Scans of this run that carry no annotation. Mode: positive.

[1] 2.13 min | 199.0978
(69.070, 2%)
(74.097, 1%)
(83.086, 1%)
(88.953, 1%)
(95.049, 1%)
(98.961, 2%)
(98.975, 8%)
(106.992, 1%)
(111.984, 1%)
(113.985, 2%)
(116.947, 2%)
(116.963, 1%)
(116.972, 8%)
(116.986, 6%)
(125.002, 1%)
(131.995, 4%)
(134.958, 2%)
(134.997, 3%)
(140.002, 1%)
(152.970, 2%)
(157.975, 11%)
(158.002, 1%)
(158.013, 2%)
(163.148, 1%)
(175.961, 2%)
(175.985, 16%)
(184.075, 2%)
(199.098, 100%)

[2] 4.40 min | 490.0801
(65.032, 5%)
(70.065, 8%)
(131.017, 7%)
(158.084, 8%)
(185.094, 13%)
(213.090, 12%)
(328.019, 6%)
(332.020, 19%)
(353.034, 16%)
(382.036, 100%)
(400.047, 61%)
(459.658, 7%)

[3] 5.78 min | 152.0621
(78.999, 6%)
(88.004, 83%)
(90.087, 2%)
(97.010, 30%)
(100.014, 10%)
(106.015, 2%)
(111.020, 17%)
(115.964, 22%)
(116.972, 2%)
(129.021, 2%)
(133.975, 12%)
(138.980, 11%)
(152.062, 100%)

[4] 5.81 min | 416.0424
(59.068, 3%)
(72.045, 3%)
(110.866, 3%)
(132.958, 6%)
(191.971, 6%)
(262.027, 5%)
(288.031, 9%)
(313.038, 17%)
(315.017, 6%)
(332.021, 14%)
(357.028, 100%)
(374.032, 34%)
(416.041, 40%)

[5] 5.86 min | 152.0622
(78.999, 12%)
(88.004, 100%)
(97.010, 44%)
(100.014, 7%)
(106.015, 2%)
(111.020, 13%)
(115.964, 30%)
(116.972, 4%)
(133.975, 17%)
(138.980, 9%)
(152.062, 30%)

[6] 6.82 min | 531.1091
(123.045, 4%)
(163.039, 4%)
(255.066, 5%)
(257.082, 17%)
(258.085, 13%)
(271.917, 2%)
(274.040, 3%)
(275.047, 43%)
(277.047, 100%)
(282.291, 2%)
(284.052, 7%)
(293.193, 2%)
(311.023, 2%)
(331.056, 2%)
(387.905, 2%)
(412.968, 2%)

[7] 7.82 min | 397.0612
(51.922, 2%)
(120.057, 33%)
(190.009, 5%)
(192.994, 13%)
(209.080, 4%)
(220.990, 5%)
(233.998, 36%)
(236.985, 100%)
(237.110, 3%)
(248.985, 3%)
(252.007, 6%)
(254.995, 21%)
(296.013, 4%)
(314.024, 14%)
(356.033, 14%)
(374.048, 5%)

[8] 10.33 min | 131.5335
(78.999, 5%)
(88.004, 100%)
(97.010, 38%)
(98.961, 1%)
(100.014, 2%)
(106.015, 2%)
(111.020, 7%)
(115.964, 29%)
(116.972, 4%)

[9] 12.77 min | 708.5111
(57.070, 29%)
(91.885, 3%)
(147.116, 4%)
(175.023, 2%)
(219.225, 2%)
(327.078, 20%)
(377.911, 2%)
(383.140, 48%)
(439.204, 66%)
(495.266, 100%)
(551.254, 3%)
(551.329, 40%)
(607.392, 47%)
(609.729, 3%)
(663.455, 25%)

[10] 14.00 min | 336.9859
(90.977, 13%)
(104.992, 100%)
(172.980, 17%)
(186.995, 60%)
(254.983, 10%)
(268.999, 5%)

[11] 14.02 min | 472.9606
(50.995, 4%)
(90.977, 32%)
(104.992, 100%)
(110.113, 5%)
(172.980, 49%)
(186.995, 59%)
(209.836, 5%)
(240.968, 31%)
(254.983, 59%)
(268.999, 12%)
(357.836, 5%)
(390.283, 5%)
(434.090, 6%)

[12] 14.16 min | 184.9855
(61.928, 4%)
(74.938, 2%)
(84.960, 4%)
(98.961, 2%)
(99.969, 2%)
(102.954, 17%)
(102.968, 11%)
(113.964, 2%)
(114.956, 15%)
(115.964, 11%)
(116.972, 11%)
(117.980, 21%)
(119.968, 2%)
(120.965, 100%)
(121.007, 5%)
(130.961, 2%)
(132.967, 5%)
(133.975, 2%)
(138.990, 5%)
(139.018, 4%)
(139.988, 3%)
(140.996, 2%)
(143.959, 3%)
(143.981, 46%)
(144.024, 7%)
(152.955, 2%)
(161.970, 6%)
(162.034, 3%)

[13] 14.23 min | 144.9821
(60.958, 3%)
(62.930, 15%)
(63.004, 1%)
(72.009, 11%)
(81.015, 33%)
(90.020, 11%)
(99.044, 1%)
(100.112, 7%)
(103.956, 27%)
(121.966, 100%)
(122.019, 3%)
(126.972, 2%)
(131.962, 1%)
(140.951, 1%)
(144.982, 10%)

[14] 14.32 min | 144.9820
(60.958, 3%)
(62.930, 17%)
(72.009, 10%)
(81.015, 28%)
(85.946, 1%)
(90.020, 10%)
(99.044, 2%)
(100.112, 6%)
(103.956, 26%)
(121.966, 100%)
(122.019, 3%)
(126.972, 2%)
(131.962, 2%)
(140.951, 1%)
(144.982, 10%)

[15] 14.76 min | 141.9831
(50.055, 4%)
(59.931, 14%)
(100.957, 25%)
(101.026, 12%)
(113.964, 22%)
(118.967, 100%)
(119.019, 4%)
(131.973, 5%)

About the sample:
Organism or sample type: Clostridium coccoides
MS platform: Q Exactive
Preparation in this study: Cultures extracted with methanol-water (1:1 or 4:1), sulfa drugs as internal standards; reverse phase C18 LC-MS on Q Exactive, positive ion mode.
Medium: PBS 1x enriched with chemical compounds
Material: bacterial culture
Setting: anaerobic
Extract: methanol-water 1:1
Method: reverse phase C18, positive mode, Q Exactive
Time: 72 h
Dataset: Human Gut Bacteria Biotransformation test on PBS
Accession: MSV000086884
